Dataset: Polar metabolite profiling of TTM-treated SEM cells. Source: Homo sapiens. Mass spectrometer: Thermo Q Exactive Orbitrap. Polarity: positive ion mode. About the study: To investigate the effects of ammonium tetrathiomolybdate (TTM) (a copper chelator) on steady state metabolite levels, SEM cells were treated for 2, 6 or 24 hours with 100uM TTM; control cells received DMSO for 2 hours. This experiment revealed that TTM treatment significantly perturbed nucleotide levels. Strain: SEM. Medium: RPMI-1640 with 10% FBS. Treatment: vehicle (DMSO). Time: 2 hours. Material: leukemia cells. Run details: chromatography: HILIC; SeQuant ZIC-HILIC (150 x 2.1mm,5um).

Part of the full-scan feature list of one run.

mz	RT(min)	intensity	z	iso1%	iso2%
177.066	4.88	1.8e5	-	-	-
288.072	4.88	1.6e5	-	-	-
181.061	4.88	1.5e5	-	-	-
229.090	4.88	1.4e5	-	-	-
100.076	4.88	1.1e5	-	-	-
388.125	4.88	9.6e4	-	-	-
336.024	4.90	7.7e5	-	-	-
173.084	4.90	5.2e5	-	-	-
199.108	4.90	4.9e5	-	-	-
345.088	4.90	4.6e5	-	-	-
870.948	4.90	2.5e5	-	-	-
222.077	4.90	2.4e5	-	-	-
185.084	4.90	2.3e5	-	-	-
303.071	4.90	1.8e5	-	-	-
184.109	4.90	1.8e5	-	-	-
218.066	4.90	1.5e5	-	-	-
249.087	4.90	1.2e5	-	-	-
312.108	4.90	1.0e5	-	-	-
146.981	4.92	5.2e5	-	-	-
257.097	4.92	2.8e5	-	-	-
296.077	4.92	1.8e5	-	-	-
265.082	4.92	1.6e5	-	-	-
305.087	4.92	1.6e5	-	-	-
333.130	4.92	1.3e5	-	-	-
403.306	4.92	1.3e5	-	-	-
194.045	4.92	1.2e5	-	-	-
289.104	4.92	1.2e5	-	-	-
213.124	4.94	3.0e5	-	-	-
266.066	4.94	2.6e5	-	-	-
90.092	4.94	1.4e5	-	-	-
108.068	4.96	5.0e5	-	-	-
211.072	4.96	2.8e5	-	-	-
223.108	4.96	1.8e5	-	-	-
126.079	4.96	1.7e5	-	-	-
138.075	4.96	1.7e5	-	-	-
468.391	4.96	1.4e5	-	-	-
202.085	4.96	1.3e5	-	-	-
181.050	4.96	1.2e5	-	-	-
95.061	4.98	7.7e5	-	-	-
152.071	4.98	2.7e5	-	-	-
301.120	4.98	2.3e5	-	-	-
168.012	4.98	2.3e5	-	-	-
323.088	4.98	2.1e5	-	-	-
358.142	4.98	1.3e5	-	-	-
154.098	4.98	1.3e5	-	-	-
351.011	4.98	1.2e5	-	-	-
193.061	4.98	1.1e5	-	-	-
337.032	4.99	9.6e5	1	17	-
160.061	4.99	7.5e5	-	-	-
245.066	4.99	6.8e5	-	-	-
234.145	4.99	5.7e5	-	-	-
256.082	4.99	5.3e5	-	-	-
109.076	4.99	4.5e5	-	-	-
242.066	4.99	4.4e5	-	-	-
344.098	4.99	3.7e5	-	-	-
364.991	4.99	3.2e5	-	-	-
325.104	4.99	2.8e5	-	-	-
330.083	4.99	2.5e5	-	-	-
241.119	4.99	2.1e5	-	-	-
158.045	4.99	1.8e5	-	-	-
114.068	4.99	1.6e5	-	-	-
288.083	4.99	1.6e5	-	-	-
237.124	4.99	1.6e5	-	-	-
295.093	4.99	1.6e5	-	-	-
199.089	4.99	1.5e5	-	-	-
227.056	4.99	1.4e5	-	-	-
317.087	4.99	1.3e5	-	-	-
271.082	4.99	1.3e5	-	-	-
156.085	5.01	8.4e5	-	-	-
196.061	5.01	6.0e5	-	-	-
252.087	5.01	4.3e5	-	-	-
287.088	5.01	3.8e5	-	-	-
319.021	5.01	2.9e5	-	-	-
703.576	5.01	2.5e5	-	-	-
320.098	5.01	2.2e5	-	-	-
479.948	5.01	2.2e5	-	-	-
186.089	5.01	2.0e5	-	-	-
248.077	5.01	1.9e5	-	-	-
358.114	5.01	1.9e5	-	-	-
326.088	5.01	1.8e5	-	-	-
536.167	5.01	1.6e5	-	-	-
300.202	5.01	1.2e5	-	-	-
169.069	5.01	1.2e5	-	-	-
114.055	5.03	4.8e5	-	-	-
309.108	5.03	1.7e5	-	-	-
205.091	5.03	1.4e5	-	-	-
424.364	5.03	1.4e5	-	-	-
246.117	5.03	1.3e5	-	-	-
336.311	5.03	1.3e5	-	-	-
174.090	5.05	9.4e5	-	-	-
187.061	5.05	5.7e5	-	-	-
315.083	5.05	4.2e5	-	-	-
124.040	5.05	3.7e5	-	-	-
85.029	5.05	3.2e5	-	-	-
329.115	5.05	2.8e5	-	-	-
330.119	5.05	2.4e5	-	-	-
168.139	5.05	2.3e5	-	-	-
287.077	5.05	2.1e5	-	-	-
217.090	5.05	2.1e5	-	-	-
137.046	5.05	1.9e5	-	-	-
367.006	5.05	1.5e5	-	-	-
194.082	5.05	1.3e5	-	-	-
254.103	5.05	1.2e5	-	-	-
88.076	5.07	9.1e5	-	-	-
103.039	5.07	6.9e5	-	-	-
410.942	5.07	3.6e5	-	-	-
151.097	5.07	2.7e5	-	-	-
147.077	5.07	2.5e5	-	-	-
207.018	5.07	2.1e5	-	-	-
154.087	5.07	1.7e5	-	-	-
178.071	5.07	1.7e5	-	-	-
251.070	5.07	1.7e5	-	-	-
144.102	5.07	1.6e5	-	-	-
100.076	5.07	1.5e5	-	-	-
342.119	5.07	1.5e5	-	-	-
408.369	5.07	9.8e4	-	-	-
134.082	5.09	3.2e5	-	-	-
87.044	5.09	2.5e5	-	-	-
269.077	5.09	1.4e5	-	-	-
532.017	5.11	2.2e5	-	-	-
132.107	5.11	2.1e5	-	-	-
362.109	5.11	1.7e5	-	-	-
270.316	5.11	1.3e5	-	-	-
168.158	5.11	1.3e5	-	-	-
229.119	5.11	1.3e5	-	-	-
197.045	5.13	3.1e5	-	-	-
528.076	5.13	2.1e5	-	-	-
306.166	5.13	1.7e5	-	-	-
374.109	5.13	1.7e5	-	-	-
762.596	5.13	1.3e5	-	-	-
136.022	5.15	1.9e5	-	-	-
394.354	5.15	1.7e5	-	-	-
123.081	5.15	1.6e5	-	-	-
82.053	5.15	1.6e5	-	-	-
813.686	5.15	1.4e5	-	-	-
364.125	5.15	1.3e5	-	-	-
234.134	5.15	1.1e5	-	-	-
138.116	5.17	9.1e5	-	-	-
212.056	5.17	5.9e5	-	-	-
309.228	5.17	4.5e5	-	-	-
346.150	5.17	2.9e5	-	-	-
155.046	5.17	1.8e5	-	-	-
148.061	5.17	1.7e5	-	-	-
227.067	5.17	1.7e5	-	-	-
526.433	5.17	1.6e5	-	-	-
74.060	5.17	1.5e5	-	-	-
87.092	5.17	1.4e5	-	-	-
368.426	5.17	1.4e5	-	-	-
123.092	5.17	1.3e5	-	-	-
192.066	5.17	1.3e5	-	-	-
113.024	5.17	1.3e5	-	-	-
452.396	5.17	1.3e5	-	-	-
570.459	5.17	1.3e5	-	-	-
157.098	5.19	8.6e5	-	-	-
230.114	5.19	8.3e5	-	-	-
567.065	5.19	4.2e5	-	-	-
185.056	5.19	2.1e5	-	-	-
294.055	5.19	2.0e5	-	-	-
283.093	5.19	2.0e5	-	-	-
482.907	5.19	1.9e5	-	-	-
296.132	5.19	1.8e5	-	-	-
496.940	5.19	1.8e5	-	-	-
217.098	5.19	1.7e5	-	-	-
131.163	5.19	1.7e5	-	-	-
247.101	5.19	1.6e5	-	-	-
156.139	5.19	1.6e5	-	-	-
836.916	5.19	1.3e5	-	-	-
113.043	5.19	1.1e5	-	-	-
110.060	5.19	1.1e5	-	-	-
237.124	5.19	1.1e5	-	-	-
207.125	5.19	1.1e5	-	-	-
159.070	5.21	2.2e5	-	-	-
140.035	5.21	2.2e5	-	-	-
356.098	5.21	2.1e5	-	-	-
91.107	5.21	2.0e5	-	-	-
159.083	5.21	1.8e5	-	-	-
186.089	5.21	1.3e5	-	-	-
84.064	5.21	1.1e5	-	-	-
236.077	5.22	2.1e5	-	-	-
142.070	5.22	2.0e5	-	-	-
173.103	5.22	1.6e5	-	-	-
630.051	5.22	1.5e5	-	-	-
133.099	5.22	1.4e5	-	-	-
205.105	5.24	2.1e5	-	-	-
774.638	5.24	1.6e5	-	-	-
290.124	5.24	1.5e5	-	-	-
436.933	5.24	1.3e5	-	-	-
468.905	5.24	1.3e5	-	-	-
278.248	5.24	1.2e5	-	-	-
96.045	5.24	1.2e5	-	-	-
466.909	5.26	7.0e5	-	-	-
452.929	5.26	2.4e5	-	-	-
289.137	5.26	2.0e5	-	-	-
140.107	5.26	1.9e5	-	-	-
177.066	5.26	1.5e5	-	-	-
86.060	5.28	8.5e5	-	-	-
190.072	5.28	5.3e5	-	-	-
169.061	5.28	4.3e5	-	-	-
474.011	5.28	2.9e5	-	-	-
383.218	5.28	2.2e5	-	-	-
